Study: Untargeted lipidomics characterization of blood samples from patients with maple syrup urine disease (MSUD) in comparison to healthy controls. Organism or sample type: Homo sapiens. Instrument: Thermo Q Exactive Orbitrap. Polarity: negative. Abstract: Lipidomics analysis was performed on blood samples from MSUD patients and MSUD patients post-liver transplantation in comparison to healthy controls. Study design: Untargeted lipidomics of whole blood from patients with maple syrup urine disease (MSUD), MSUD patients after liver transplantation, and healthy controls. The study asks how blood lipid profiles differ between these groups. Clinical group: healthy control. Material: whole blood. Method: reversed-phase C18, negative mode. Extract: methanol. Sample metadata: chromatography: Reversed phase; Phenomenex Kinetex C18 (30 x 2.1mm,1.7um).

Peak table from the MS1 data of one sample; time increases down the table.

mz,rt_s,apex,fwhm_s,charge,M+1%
368.362,235,3.6e4,33,-,-
212.927,235,3.6e4,17,-,-
197.081,235,2.9e4,12,-,-
726.546,235,2.8e4,8,-,-
381.232,235,2.8e4,9,-,-
191.857,236,6.7e4,15,-,-
1209.967,236,6.4e4,4,1,73
948.847,236,5.8e4,4,1,91
821.569,236,5.8e4,16,1,63
255.219,236,5.4e4,63,-,-
877.686,236,4.3e4,14,-,-
291.200,236,4.2e4,61,-,-
313.239,236,4.1e4,42,-,-
270.252,236,4.0e4,52,-,-
377.086,236,3.9e4,26,-,-
481.302,236,3.1e4,32,-,-
960.898,236,3.0e4,2,-,-
341.223,236,3.0e4,7,-,-
207.012,237,1.3e5,63,-,-
285.271,237,1.0e5,67,-,-
353.201,237,8.5e4,53,-,-
366.221,237,6.7e4,59,-,-
314.168,237,6.1e4,61,-,-
819.551,237,5.9e4,32,-,-
794.547,237,5.6e4,29,-,-
907.754,237,5.2e4,2,-,-
457.318,237,4.2e4,44,-,-
313.192,237,4.1e4,14,-,-
321.211,237,3.6e4,58,-,-
667.516,237,2.8e4,7,-,-
143.867,237,2.8e4,4,-,-
534.355,237,2.5e4,10,-,-
293.180,237,2.0e5,62,1,17
309.175,237,1.2e5,64,-,-
189.861,237,9.9e4,14,-,-
397.333,237,9.5e4,72,-,-
216.880,237,7.6e4,26,-,-
277.185,237,6.9e4,66,-,-
182.929,237,5.6e4,7,-,-
279.164,237,4.7e4,61,-,-
859.705,237,4.2e4,3,1,76
447.135,237,3.7e4,61,-,-
361.278,237,3.2e4,32,-,-
922.773,238,1.4e5,2,-,-
923.765,238,1.1e5,5,-,-
948.784,238,9.7e4,4,1,58
183.012,238,9.5e4,66,-,-
337.185,238,7.0e4,67,-,-
874.666,238,4.4e4,23,1,73
606.449,238,3.9e4,24,-,-
147.790,238,3.8e4,62,-,-
793.534,238,3.6e4,31,-,-
162.061,238,3.5e4,61,-,-
619.483,238,2.8e4,29,-,-
219.977,238,2.5e4,3,-,-
391.306,238,1.3e5,43,-,-
369.301,238,7.5e4,66,-,-
461.350,238,5.4e4,40,-,-
255.247,238,4.8e4,45,-,-
218.876,238,4.3e4,11,-,-
450.297,238,3.5e4,38,-,-
159.978,238,3.3e4,53,-,-
367.215,238,3.1e4,34,-,-
283.280,238,3.1e4,7,-,-
429.286,238,2.6e4,7,-,-
236.977,238,2.5e4,18,-,-
172.105,238,2.4e4,10,-,-
497.168,239,1.1e5,67,-,-
309.154,239,7.6e4,64,-,-
205.159,239,5.1e4,56,-,-
403.325,239,4.4e4,16,-,-
398.336,239,3.4e4,28,-,-
651.376,239,2.9e4,42,-,-
637.361,239,2.8e4,43,-,-
185.111,239,2.5e4,20,-,-
161.913,239,2.3e4,22,-,-
135.894,240,2.5e4,19,-,-
409.146,240,2.5e4,3,-,-
571.350,240,1.9e4,3,-,-
650.140,241,5.6e4,32,-,-
595.543,241,3.0e4,19,-,-
341.206,241,9.5e4,63,-,-
481.427,241,4.7e4,47,-,-
520.352,241,4.5e4,45,-,-
325.168,241,3.9e4,58,-,-
311.188,241,3.3e4,40,-,-
299.159,241,3.3e4,47,-,-
136.076,241,3.1e4,32,-,-
404.267,241,3.1e4,37,-,-
210.949,241,3.0e4,44,-,-
261.134,241,2.3e4,3,-,-
864.578,241,2.2e4,3,-,-
495.442,241,2.1e4,13,-,-
353.217,242,5.2e4,62,-,-
467.411,242,3.9e4,31,-,-
834.530,242,2.7e4,3,-,-
843.551,242,2.1e4,4,-,-
304.237,242,2.1e4,3,-,-
394.175,242,2.0e4,7,-,-
417.341,242,4.8e4,40,-,-
